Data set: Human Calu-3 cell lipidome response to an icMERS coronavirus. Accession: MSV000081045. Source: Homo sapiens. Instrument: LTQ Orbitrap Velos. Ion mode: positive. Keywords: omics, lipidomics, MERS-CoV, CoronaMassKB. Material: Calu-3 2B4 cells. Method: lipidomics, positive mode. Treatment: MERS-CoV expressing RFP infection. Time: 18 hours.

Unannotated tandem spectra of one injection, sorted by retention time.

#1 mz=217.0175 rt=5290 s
strong (>30%): 157.039 172.976 199.102
medium (5-30%): 59.072 114.118 135.104 155.024 156.190 158.132 158.965 161.062 174.985 175.918 198.219

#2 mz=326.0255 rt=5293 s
strong (>30%): 265.226 266.084 267.106 307.355 308.298 309.306
medium (5-30%): 238.289 241.149 243.132 268.146 283.261 284.209 289.335 290.338

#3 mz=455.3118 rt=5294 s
strong (>30%): 329.280 373.061 395.337 437.419
medium (5-30%): 269.093 315.221 323.322 359.109 369.876 371.217 381.275 383.140 397.207 438.382

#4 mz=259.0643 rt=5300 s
strong (>30%): 217.001 241.227
medium (5-30%): 151.100 156.882 177.015 198.194 199.135 201.169 203.103 215.216 216.122 231.137 240.186 242.169

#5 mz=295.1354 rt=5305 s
strong (>30%): 237.047 277.165
medium (5-30%): 123.102 179.035 193.157 207.138 234.120 235.043 249.145 253.119 259.240 267.278 276.083 278.212

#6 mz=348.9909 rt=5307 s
strong (>30%): 331.162
medium (5-30%): 178.834 195.083 233.041 267.000 289.144 290.046 291.117 303.272 307.176 313.246 330.252 332.151 340.105

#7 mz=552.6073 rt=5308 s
strong (>30%): 296.318 496.339 534.672 535.602
medium (5-30%): 313.261 467.355 470.322 492.416 493.323 494.287 495.329
weak (<5%): 270.256 468.247 471.037

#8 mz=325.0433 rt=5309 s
strong (>30%): 265.128 307.248
medium (5-30%): 181.116 193.130 219.231 243.159 251.247 266.042 267.143 268.212 279.278 283.243 289.310 306.255

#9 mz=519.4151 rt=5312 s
strong (>30%): 459.117 461.265 501.461
medium (5-30%): 417.354 431.387 434.100 437.064 445.296 457.327 460.103 475.412 477.240 483.475 502.482

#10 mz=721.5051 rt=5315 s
strong (>30%): 639.284 661.461 663.471 703.623
medium (5-30%): 183.955 533.452 589.679 636.192 647.577 660.347 662.283 685.638 702.646 704.605

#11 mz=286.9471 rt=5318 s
strong (>30%): 104.992
medium (5-30%): 177.067

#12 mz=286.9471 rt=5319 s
strong (>30%): 104.989 269.146
medium (5-30%): 170.818 205.002 222.897 226.153 227.179 228.118 228.995 230.206 241.207 245.069 268.262 270.159

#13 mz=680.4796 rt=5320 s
strong (>30%): 595.319 620.450 624.469 662.681 663.569
medium (5-30%): 309.340 598.474 606.798 621.383 622.701 623.547 644.672 645.583 661.993

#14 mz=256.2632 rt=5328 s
strong (>30%): 196.240 238.200 239.145
medium (5-30%): 130.054 141.125 172.214 179.190 183.129 198.174 200.200 213.009 214.155 220.227 221.139

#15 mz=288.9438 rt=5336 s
strong (>30%): 104.992 106.086
medium (5-30%): 172.972 174.914 227.201

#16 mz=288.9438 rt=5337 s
strong (>30%): 104.926 106.012 229.110 271.130
medium (5-30%): 87.993 107.074 227.268 228.149 230.284 231.031 243.194 246.892 270.273 272.072

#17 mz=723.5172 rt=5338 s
strong (>30%): 599.594 625.575 638.290 663.254 664.362 665.647 704.934 705.657 706.640
medium (5-30%): 593.365 639.472 661.338 687.458 688.630

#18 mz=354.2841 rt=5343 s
strong (>30%): 103.023 175.056
medium (5-30%): 294.241 336.257 337.294

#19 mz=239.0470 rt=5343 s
strong (>30%): 116.968 179.027 195.036 196.040
medium (5-30%): 117.971 138.001 162.001 180.995 197.041
weak (<5%): 182.154

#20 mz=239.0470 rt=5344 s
strong (>30%): 179.004 195.024 196.023 197.027
medium (5-30%): 221.174 222.155
weak (<5%): 133.095 178.089 181.085 182.113 203.238

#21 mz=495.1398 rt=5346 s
strong (>30%): 259.065 439.203
medium (5-30%): 383.141

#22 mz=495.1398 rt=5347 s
strong (>30%): 259.011 439.191
medium (5-30%): 413.330 435.310 476.420 477.385
weak (<5%): 383.082 437.273 453.296

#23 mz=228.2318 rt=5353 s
strong (>30%): 128.043 168.142 170.123 186.978 210.144
medium (5-30%): 114.086 153.142 175.194 182.123 185.173 186.125 192.208 193.249 211.184

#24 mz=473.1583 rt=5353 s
strong (>30%): 195.036 361.157 417.219
medium (5-30%): 103.075 104.992 116.968 181.086 195.099 209.078 237.083 296.942 305.093
weak (<5%): 363.169 385.225

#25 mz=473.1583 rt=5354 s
strong (>30%): 236.994 417.219
medium (5-30%): 194.971 388.184 391.034 399.261 412.462 413.199 415.217 454.463 455.404 456.330
weak (<5%): 287.041 311.219

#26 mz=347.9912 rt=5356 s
strong (>30%): 288.253 329.358 330.328 331.194
medium (5-30%): 229.226 261.114 263.023 289.118 290.178 291.168 292.168 301.284 306.189 307.033

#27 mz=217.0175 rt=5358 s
strong (>30%): 155.097 157.083 173.030 199.079
medium (5-30%): 59.045 115.007 156.188 157.906 175.141 175.997 198.185
weak (<5%): 147.126 161.145

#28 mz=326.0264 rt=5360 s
strong (>30%): 224.979 266.987
medium (5-30%): 98.984 223.995 233.036 249.974 266.006 267.012
weak (<5%): 153.070 163.034 174.992 216.989 251.048 267.994

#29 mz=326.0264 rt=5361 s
strong (>30%): 250.952 267.011 309.181
medium (5-30%): 132.965 136.984 174.970 197.149 245.074 266.037 268.080 269.160 285.107 308.212 310.242

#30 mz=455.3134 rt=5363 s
strong (>30%): 315.185 329.212 372.973 381.244 395.184 437.314 438.335
medium (5-30%): 269.046 273.120 325.198 367.245 370.090 371.120 397.038

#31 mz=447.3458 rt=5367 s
strong (>30%): 85.025 140.989 289.062 307.123
medium (5-30%): 99.030 148.914 429.341

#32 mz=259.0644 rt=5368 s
strong (>30%): 156.919 217.085 241.158 242.146
medium (5-30%): 170.068 177.039 181.039 189.097 199.189 201.064 213.106 215.114 216.134 240.165

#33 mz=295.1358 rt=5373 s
strong (>30%): 237.078 277.195
medium (5-30%): 137.113 167.019 177.065 179.059 195.184 221.163 235.152 253.188 259.221 267.110 276.299 278.185

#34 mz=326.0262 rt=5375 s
strong (>30%): 224.979 266.006 266.990
medium (5-30%): 223.978
weak (<5%): 222.994

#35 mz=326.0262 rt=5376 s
strong (>30%): 265.985 267.055 307.222 308.243
medium (5-30%): 123.123 181.069 197.147 233.245 265.120 268.074 270.286 283.116 291.336 309.268

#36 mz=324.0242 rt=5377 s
strong (>30%): 222.977 264.003 264.987
medium (5-30%): 239.000

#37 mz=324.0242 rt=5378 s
strong (>30%): 264.106 305.239 306.230
medium (5-30%): 179.061 180.014 235.216 239.028 263.275 265.177 266.246 277.242 281.279 282.136 307.280

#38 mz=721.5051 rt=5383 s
strong (>30%): 636.171 661.506 702.541 703.653
medium (5-30%): 184.018 397.281 469.315 485.443 637.090 660.817 662.484 663.557 685.589 704.507

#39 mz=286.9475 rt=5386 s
strong (>30%): 104.992
medium (5-30%): 177.068

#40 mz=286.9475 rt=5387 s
strong (>30%): 104.972 269.285
medium (5-30%): 173.086 177.156 204.927 227.094 229.096 241.102 244.083 245.152 251.183 268.258 270.202
weak (<5%): 243.080

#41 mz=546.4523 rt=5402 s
strong (>30%): 528.564 529.432
medium (5-30%): 403.374 447.415 461.300 464.147 465.197 485.820 486.528 487.425 488.378 527.453
weak (<5%): 459.325 505.583

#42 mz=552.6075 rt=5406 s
strong (>30%): 296.329 496.366 534.639 535.587
medium (5-30%): 270.263 297.346 313.290 352.337 467.464 470.400 492.390 493.238 494.281 495.381
